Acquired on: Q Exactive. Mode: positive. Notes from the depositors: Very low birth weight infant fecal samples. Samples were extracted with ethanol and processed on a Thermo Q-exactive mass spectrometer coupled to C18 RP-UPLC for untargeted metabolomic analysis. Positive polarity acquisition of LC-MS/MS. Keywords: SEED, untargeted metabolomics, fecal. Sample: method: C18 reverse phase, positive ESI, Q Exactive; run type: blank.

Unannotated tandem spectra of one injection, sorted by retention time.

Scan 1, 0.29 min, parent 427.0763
<pre>
98.9755 | 9,
116.9858 | 4,
143.0018 | 4,
158.9962 | 14,
161.0126 | 3,
170.9963 | 22,
177.0069 | 9,
182.9977 | 2,
185.0127 | 2,
189.0071 | 15,
194.9965 | 3,
201.0075 | 20,
219.0180 | 21,
237.0284 | 8,
243.0175 | 20,
261.0277 | 95,
262.0320 | 7,
265.0234 | 3,
273.0272 | 2,
279.0381 | 100,
280.0413 | 4,
291.0383 | 3,
297.0490 | 3,
307.0334 | 14,
308.0365 | 3,
321.0487 | 51,
322.0541 | 6,
427.0761 | 9
</pre>

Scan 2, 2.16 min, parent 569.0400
<pre>
92.0495 | 8,
108.0445 | 18,
130.0169 | 3,
156.0115 | 100,
157.0153 | 6,
285.0206 | 64,
286.0240 | 9
</pre>

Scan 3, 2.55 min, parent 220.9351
<pre>
58.0657 | 19,
59.0497 | 2,
87.0444 | 2,
90.9768 | 100,
91.0546 | 4,
105.0334 | 2,
119.0491 | 24,
135.0440 | 3,
135.1162 | 2,
139.9639 | 2,
157.9737 | 3,
161.0969 | 2,
163.0396 | 8,
172.9530 | 2,
174.9850 | 9,
178.1229 | 23,
179.9905 | 3,
196.8501 | 2
</pre>

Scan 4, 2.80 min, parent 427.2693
<pre>
62.0647 | 4,
67.9704 | 4,
113.1034 | 4,
232.9283 | 24,
250.9400 | 9,
272.9755 | 5,
303.9997 | 5,
351.4359 | 6,
427.2677 | 100
</pre>

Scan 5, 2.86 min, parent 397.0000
<pre>
50.0335 | 4,
74.0042 | 5,
90.9768 | 7,
110.9095 | 4,
169.0638 | 5,
180.0327 | 9,
204.0325 | 100,
206.0487 | 5,
220.0276 | 80,
267.9944 | 62,
268.9994 | 6,
397.0049 | 28
</pre>

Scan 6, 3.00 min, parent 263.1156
<pre>
58.0658 | 7,
84.9599 | 9,
90.9767 | 100,
116.0516 | 7,
133.9822 | 11,
202.1443 | 12,
240.9131 | 7,
263.1152 | 97
</pre>

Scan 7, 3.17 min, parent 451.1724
<pre>
89.0599 | 10,
107.9669 | 6,
148.0715 | 7,
451.1722 | 100
</pre>

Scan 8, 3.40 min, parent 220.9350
<pre>
50.9545 | 1,
58.0657 | 15,
87.0440 | 2,
90.9768 | 100,
91.0542 | 3,
105.0339 | 2,
119.0492 | 21,
135.0441 | 3,
146.9761 | 2,
157.9737 | 3,
161.0959 | 2,
163.0393 | 7,
174.9851 | 6,
178.1224 | 19,
196.9441 | 2
</pre>

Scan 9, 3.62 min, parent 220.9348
<pre>
58.0657 | 11,
87.0445 | 2,
90.9767 | 100,
91.0548 | 2,
116.0010 | 2,
119.0493 | 15,
123.0577 | 2,
157.9738 | 2,
163.0388 | 3,
178.1228 | 12,
187.0535 | 2
</pre>

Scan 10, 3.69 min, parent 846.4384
<pre>
69.0339 | 4,
83.0496 | 2,
107.0858 | 4,
119.0856 | 100,
120.0891 | 7,
129.0548 | 4,
133.0650 | 1,
135.0805 | 29,
136.0837 | 1,
147.0656 | 3,
281.1382 | 6,
415.2116 | 15,
416.2156 | 3
</pre>

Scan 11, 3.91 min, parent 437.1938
<pre>
77.8787 | 5,
80.9478 | 6,
90.9766 | 10,
160.1553 | 5,
286.7198 | 6,
306.1611 | 6,
437.1938 | 100
</pre>

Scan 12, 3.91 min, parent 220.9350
<pre>
54.0476 | 2,
57.0705 | 4,
58.0657 | 12,
61.0092 | 2,
87.0443 | 3,
90.9768 | 100,
91.0542 | 3,
95.0863 | 2,
105.0333 | 2,
119.0493 | 13,
128.0881 | 2,
139.9641 | 2,
147.0450 | 2,
151.0010 | 2,
153.9802 | 3,
157.9736 | 4,
163.0870 | 2,
178.1228 | 12,
204.8508 | 2
</pre>

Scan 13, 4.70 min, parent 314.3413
<pre>
105.0335 | 15,
149.0598 | 100,
314.3411 | 12
</pre>

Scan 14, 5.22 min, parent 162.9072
<pre>
73.0286 | 1,
82.0652 | 3,
90.9766 | 2,
91.0539 | 1,
95.0491 | 1,
95.0604 | 1,
105.0335 | 100,
106.0367 | 8,
113.9637 | 1,
121.0159 | 3,
121.0755 | 3,
122.0712 | 5,
122.0837 | 3,
123.0118 | 3,
123.0787 | 3,
123.0919 | 7,
124.0748 | 1,
124.0992 | 1,
135.0913 | 1,
136.0864 | 3,
139.0263 | 3,
140.0816 | 1,
146.0710 | 1,
147.0917 | 5
</pre>

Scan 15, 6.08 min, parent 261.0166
<pre>
87.0889 | 6,
107.0602 | 11,
123.0809 | 5,
170.9950 | 14,
176.0005 | 55,
178.9863 | 6,
194.0114 | 100,
195.0119 | 6,
201.0777 | 11,
202.0976 | 7,
238.0005 | 28
</pre>

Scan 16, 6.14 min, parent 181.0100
<pre>
57.9353 | 4,
82.0289 | 2,
98.9613 | 10,
114.9564 | 3,
115.9642 | 2,
116.9720 | 100,
117.9807 | 5,
121.0761 | 1,
125.9722 | 5,
132.9665 | 1,
136.0869 | 1,
139.0979 | 3,
139.9880 | 91,
140.0816 | 4,
140.9960 | 18,
141.0659 | 3,
148.9621 | 2,
164.0820 | 9,
171.9781 | 1
</pre>

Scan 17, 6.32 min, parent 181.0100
<pre>
57.9353 | 5,
75.9459 | 1,
82.0290 | 1,
98.9613 | 9,
114.9564 | 2,
115.9641 | 2,
116.9720 | 100,
117.9806 | 5,
121.0761 | 1,
122.0714 | 1,
123.0556 | 1,
125.9723 | 6,
132.9670 | 1,
136.0867 | 2,
138.1024 | 2,
139.0866 | 1,
139.0980 | 3,
139.9879 | 89,
140.0819 | 6,
140.9959 | 19,
141.0659 | 4,
148.9617 | 3,
163.0866 | 1,
164.0820 | 9,
171.9776 | 1
</pre>

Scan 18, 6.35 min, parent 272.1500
<pre>
69.0317 | 4,
103.9810 | 4,
124.0871 | 17,
148.0869 | 8,
149.0716 | 5,
190.0965 | 8,
230.1411 | 52,
231.1232 | 40,
232.0688 | 100,
272.1503 | 89
</pre>

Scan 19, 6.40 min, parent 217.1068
<pre>
80.9481 | 5,
107.9670 | 4,
133.9303 | 5,
134.0712 | 6,
135.0666 | 3,
135.0915 | 4,
135.9268 | 4,
136.0505 | 2,
143.9854 | 3,
148.0874 | 4,
151.9410 | 10,
153.9373 | 15,
158.0719 | 3,
174.1037 | 10,
174.9575 | 3,
175.0852 | 3,
175.0982 | 16,
176.0812 | 5,
217.1056 | 100
</pre>

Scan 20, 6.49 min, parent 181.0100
<pre>
57.9353 | 3,
59.0610 | 2,
82.0291 | 1,
97.0761 | 2,
98.9613 | 10,
114.9561 | 2,
115.9643 | 2,
116.9720 | 100,
117.9808 | 4,
121.0759 | 2,
122.0714 | 2,
123.0554 | 1,
125.9722 | 4,
132.9670 | 1,
136.0868 | 2,
138.1025 | 5,
139.0867 | 3,
139.0978 | 3,
139.9880 | 90,
140.0819 | 7,
140.9960 | 18,
141.0661 | 4,
148.9619 | 3,
162.1030 | 1,
163.0865 | 2,
163.0984 | 1,
164.0819 | 6,
171.9780 | 1
</pre>

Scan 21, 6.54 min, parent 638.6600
<pre>
58.0181 | 3,
59.0495 | 4,
64.9777 | 6,
262.8175 | 4,
309.3258 | 34,
310.3091 | 100,
311.3142 | 15,
327.3369 | 29,
416.1413 | 5,
593.5977 | 24,
594.6032 | 7
</pre>

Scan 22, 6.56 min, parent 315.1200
<pre>
64.9779 | 3,
80.9481 | 7,
90.9766 | 3,
105.0336 | 19,
149.0600 | 100,
150.0635 | 11,
150.1020 | 2,
162.9980 | 9,
184.8880 | 3,
251.8669 | 3,
255.1259 | 2,
256.1202 | 2,
268.0957 | 3,
269.8769 | 2,
272.1508 | 2
</pre>

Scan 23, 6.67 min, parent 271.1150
<pre>
64.9778 | 7,
79.1083 | 1,
87.9769 | 2,
90.9766 | 10,
124.0871 | 2,
135.0029 | 37,
148.0866 | 8,
149.0716 | 3,
162.9980 | 29,
184.8906 | 6,
189.1144 | 2,
225.1123 | 2,
230.0906 | 2,
230.1402 | 72,
230.8157 | 2,
230.9851 | 2,
231.1237 | 32,
271.1149 | 100
</pre>

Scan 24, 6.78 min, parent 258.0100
<pre>
80.9481 | 13,
87.9771 | 100,
90.9767 | 8,
104.0083 | 62,
105.0038 | 10,
105.0109 | 1,
120.9874 | 3,
122.9830 | 1,
124.0872 | 2,
147.0141 | 15,
148.0091 | 6,
155.9645 | 3,
190.0201 | 22
</pre>

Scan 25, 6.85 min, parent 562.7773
<pre>
64.9777 | 7,
90.9766 | 100,
124.0359 | 4,
129.8597 | 4,
151.9080 | 4,
158.9640 | 48,
179.8343 | 4,
226.9520 | 24
</pre>

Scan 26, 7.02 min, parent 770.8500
<pre>
59.0497 | 8,
64.9780 | 7,
69.0406 | 7,
90.9768 | 46,
158.9639 | 56,
176.0407 | 7,
206.0745 | 9,
220.1121 | 7,
226.9514 | 100
</pre>

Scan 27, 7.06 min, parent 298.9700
<pre>
62.9821 | 1,
64.9777 | 1,
87.0441 | 2,
87.9771 | 17,
89.0598 | 8,
90.9767 | 31,
104.0084 | 12,
133.0860 | 9,
135.0028 | 4,
147.0145 | 4,
147.1629 | 1,
162.9978 | 100,
164.0013 | 6,
184.8891 | 21,
185.8888 | 2,
190.0200 | 11,
230.9846 | 6,
283.1746 | 5
</pre>

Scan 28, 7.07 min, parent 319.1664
<pre>
63.0548 | 2,
64.9779 | 4,
80.9479 | 7,
82.9450 | 26,
90.9765 | 9,
96.8952 | 2,
150.8695 | 2,
181.0137 | 2,
182.8942 | 2,
184.8892 | 23,
253.2868 | 2,
268.0543 | 2,
313.8697 | 2,
319.1662 | 100
</pre>

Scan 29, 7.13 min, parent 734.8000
<pre>
57.0341 | 5,
59.0496 | 20,
64.9777 | 5,
85.9620 | 4,
90.9766 | 59,
99.0034 | 4,
105.9411 | 4,
152.0701 | 4,
158.9643 | 56,
159.1812 | 5,
178.9693 | 5,
211.1717 | 5,
226.9513 | 100,
233.9703 | 5,
292.9102 | 5,
362.9282 | 22,
391.9518 | 5,
420.3264 | 5
</pre>

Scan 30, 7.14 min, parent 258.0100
<pre>
62.9822 | 2,
80.9480 | 16,
87.9770 | 100,
88.9806 | 1,
90.9766 | 9,
104.0083 | 72,
105.0035 | 10,
120.9871 | 3,
122.9827 | 1,
124.0871 | 1,
147.0139 | 18,
148.0090 | 6,
155.9643 | 4,
189.0137 | 1,
190.0197 | 24,
200.1179 | 1,
217.1073 | 1
</pre>

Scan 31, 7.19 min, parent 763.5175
<pre>
59.0608 | 36,
60.0448 | 10,
101.0710 | 100,
102.0743 | 4
</pre>

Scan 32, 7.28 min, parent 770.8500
<pre>
56.9651 | 2,
90.9767 | 45,
122.1209 | 3,
158.9641 | 44,
226.9515 | 100,
362.9271 | 7
</pre>

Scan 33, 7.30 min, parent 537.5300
<pre>
56.0853 | 3,
64.9778 | 7,
87.9770 | 6,
90.9770 | 4,
148.1092 | 3,
158.9646 | 4,
281.2955 | 37,
282.2784 | 100,
283.2825 | 21,
299.0628 | 4,
299.3054 | 26,
355.9883 | 4,
507.0302 | 4
</pre>

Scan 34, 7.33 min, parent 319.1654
<pre>
50.9224 | 1,
59.0608 | 1,
64.9778 | 3,
80.9480 | 2,
82.9450 | 16,
90.9766 | 2,
112.0213 | 1,
167.1534 | 1,
184.8886 | 19,
250.1252 | 2,
252.8764 | 2,
271.7088 | 2,
319.1664 | 100
</pre>

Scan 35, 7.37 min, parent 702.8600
<pre>
59.0497 | 8,
64.9777 | 3,
90.9767 | 57,
158.9643 | 69,
162.9986 | 3,
226.9516 | 100,
226.9743 | 3,
294.9394 | 4,
341.9605 | 2,
362.9255 | 10
</pre>

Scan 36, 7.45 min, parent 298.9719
<pre>
87.0442 | 4,
87.9771 | 20,
89.0598 | 8,
90.9767 | 39,
95.0105 | 2,
104.0084 | 10,
105.0034 | 1,
133.0858 | 5,
135.0029 | 4,
147.0141 | 4,
155.9644 | 2,
162.9979 | 100,
164.0016 | 2,
177.1122 | 2,
184.8889 | 25,
185.8884 | 2,
190.0197 | 13,
230.9858 | 8,
283.1750 | 2
</pre>

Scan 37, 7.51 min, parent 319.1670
<pre>
64.9778 | 2,
80.9477 | 2,
82.9451 | 11,
90.9766 | 3,
184.8895 | 15,
252.8758 | 1,
292.8369 | 2,
303.3620 | 1,
319.1659 | 100
</pre>

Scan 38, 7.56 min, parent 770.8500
<pre>
59.0500 | 3,
64.9778 | 3,
90.9767 | 53,
124.0964 | 3,
158.9640 | 57,
162.9978 | 3,
226.9517 | 100,
362.9281 | 17,
399.2202 | 3,
437.7897 | 4
</pre>

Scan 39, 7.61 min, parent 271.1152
<pre>
62.9439 | 1,
64.9776 | 3,
90.9765 | 8,
116.0142 | 1,
116.0223 | 1,
124.0870 | 7,
133.9821 | 2,
135.0027 | 39,
147.1380 | 1,
148.0868 | 7,
149.0706 | 6,
154.0513 | 1,
162.9979 | 20,
184.8886 | 6,
189.1144 | 3,
213.1142 | 2,
214.0978 | 2,
225.1099 | 3,
230.1403 | 80,
231.1241 | 36,
271.1150 | 100
</pre>

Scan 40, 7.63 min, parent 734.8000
<pre>
59.0497 | 4,
90.9766 | 49,
126.9943 | 3,
158.9640 | 46,
173.9551 | 3,
180.0978 | 2,
190.9080 | 4,
226.9515 | 100,
362.9250 | 5,
572.8235 | 3,
675.7683 | 4
</pre>

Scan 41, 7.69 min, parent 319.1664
<pre>
82.9450 | 1,
90.9767 | 5,
107.0603 | 1,
182.8946 | 2,
184.8890 | 15,
213.1137 | 2,
237.1134 | 1,
238.1086 | 1,
249.9150 | 1,
252.8761 | 2,
278.1399 | 1,
319.1664 | 100
</pre>

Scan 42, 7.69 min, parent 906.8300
<pre>
90.9767 | 39,
158.9642 | 49,
159.9678 | 1,
226.9517 | 100,
227.9556 | 3,
294.9389 | 3,
362.9265 | 13,
430.9139 | 9,
498.9001 | 1
</pre>

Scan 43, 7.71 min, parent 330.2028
<pre>
83.0606 | 9,
90.9768 | 2,
107.0604 | 2,
124.0870 | 80,
125.0711 | 4,
125.0903 | 5,
148.0869 | 12,
149.0903 | 1,
165.1136 | 67,
166.0975 | 19,
166.1167 | 6,
167.1008 | 2,
189.1136 | 2,
190.0974 | 1,
206.1397 | 2,
207.1241 | 100,
208.1274 | 12,
230.1404 | 5,
231.1238 | 2,
272.1505 | 1,
330.2022 | 2
</pre>
